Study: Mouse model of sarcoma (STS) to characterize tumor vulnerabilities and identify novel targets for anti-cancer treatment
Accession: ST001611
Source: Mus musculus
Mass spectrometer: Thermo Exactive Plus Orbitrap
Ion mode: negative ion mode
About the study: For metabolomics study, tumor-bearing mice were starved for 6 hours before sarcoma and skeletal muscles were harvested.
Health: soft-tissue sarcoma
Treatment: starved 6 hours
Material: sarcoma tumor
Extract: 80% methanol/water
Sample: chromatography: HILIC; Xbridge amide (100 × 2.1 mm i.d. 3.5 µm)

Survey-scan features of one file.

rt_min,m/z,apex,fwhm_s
4.60,171.139,5.5e5,21
4.69,89.024,2.6e6,23
4.71,141.017,5.1e5,22
4.76,73.029,5.9e5,7
4.86,840.582,8.5e5,42
4.88,141.017,6.2e5,9
5.02,89.024,2.1e6,4
5.02,73.029,5.3e5,18
5.04,141.017,7.1e5,10
5.14,89.024,2.1e6,22
5.21,141.017,7.5e5,13
5.28,171.139,4.6e5,11
5.30,816.580,1.7e6,62
5.37,267.073,5.3e6,26
5.37,73.029,4.6e5,10
5.37,135.031,4.4e5,32
5.51,141.017,7.8e5,17
5.63,89.024,1.6e6,9
5.63,141.017,7.9e5,6
5.80,163.061,8.4e5,9
5.94,73.029,4.6e5,20
5.96,223.082,1.4e6,29
5.96,842.597,4.6e5,66
6.06,163.061,1.0e6,18
6.09,171.139,4.8e5,95
6.11,89.024,1.4e6,12
6.24,73.029,4.7e5,9
6.26,89.024,1.1e6,5
6.34,164.072,3.0e6,6
6.34,89.024,1.1e6,7
6.34,141.017,9.3e5,43
6.34,242.078,7.1e5,23
6.41,141.017,9.1e5,6
6.43,164.072,6.4e6,6
6.48,147.045,3.1e5,10
6.53,203.082,3.7e6,21
6.57,130.087,2.5e6,4
6.59,73.029,5.8e5,18
6.66,164.072,1.4e7,13
6.66,243.062,6.1e6,11
6.66,818.595,8.5e5,19
6.66,147.045,7.3e5,17
6.66,128.035,5.7e5,10
6.66,892.612,3.8e5,13
6.66,792.581,3.4e5,14
6.70,153.031,5.5e5,13
6.76,130.087,2.9e7,25
6.76,117.019,4.7e6,14
6.76,131.090,2.0e6,25
6.78,212.090,3.5e5,25
6.83,151.061,4.3e5,18
6.87,282.084,3.7e5,9
6.89,175.025,3.2e6,9
6.94,134.047,7.4e5,86
7.01,141.017,1.4e6,34
7.05,222.098,1.4e6,11
7.05,258.075,1.2e6,11
7.05,245.043,4.1e5,15
7.12,148.044,3.0e6,8
7.12,141.017,1.4e6,9
7.12,135.030,4.5e5,10
7.14,201.025,3.0e6,22
7.14,217.003,2.9e6,22
7.14,167.021,1.2e6,12
7.14,174.992,3.1e5,20
7.18,133.014,2.4e6,9
7.18,361.093,3.4e5,5
7.20,166.029,2.7e6,6
7.22,291.044,1.3e6,6
7.22,106.981,1.1e6,3
7.22,416.059,3.7e5,6
7.22,541.072,3.5e5,6
7.22,521.035,3.5e5,11
7.24,124.007,7.5e8,8
7.26,999.115,1.6e6,8
7.26,250.021,5.9e5,8
7.27,124.007,9.2e8,6
7.27,249.022,9.0e7,8
7.27,499.051,3.6e7,8
7.27,125.010,2.2e7,8
7.27,749.086,1.4e7,8
7.27,624.068,1.4e7,8
7.27,874.101,1.0e7,7
7.27,125.007,7.3e6,8
7.27,374.037,6.0e6,8
7.27,125.004,3.3e6,8
7.27,936.607,2.4e6,6
7.27,106.981,2.0e6,6
7.27,874.601,1.3e6,6
7.27,877.098,8.6e5,7
7.27,811.592,8.6e5,7
7.27,812.093,3.9e5,6
7.27,628.061,3.8e5,8
7.27,503.042,3.3e5,8
7.29,180.067,3.4e6,10
7.31,396.007,6.6e5,11
7.31,123.996,6.1e5,9
7.31,124.028,3.8e5,6
7.33,271.004,2.0e6,14
7.33,411.984,6.3e5,11
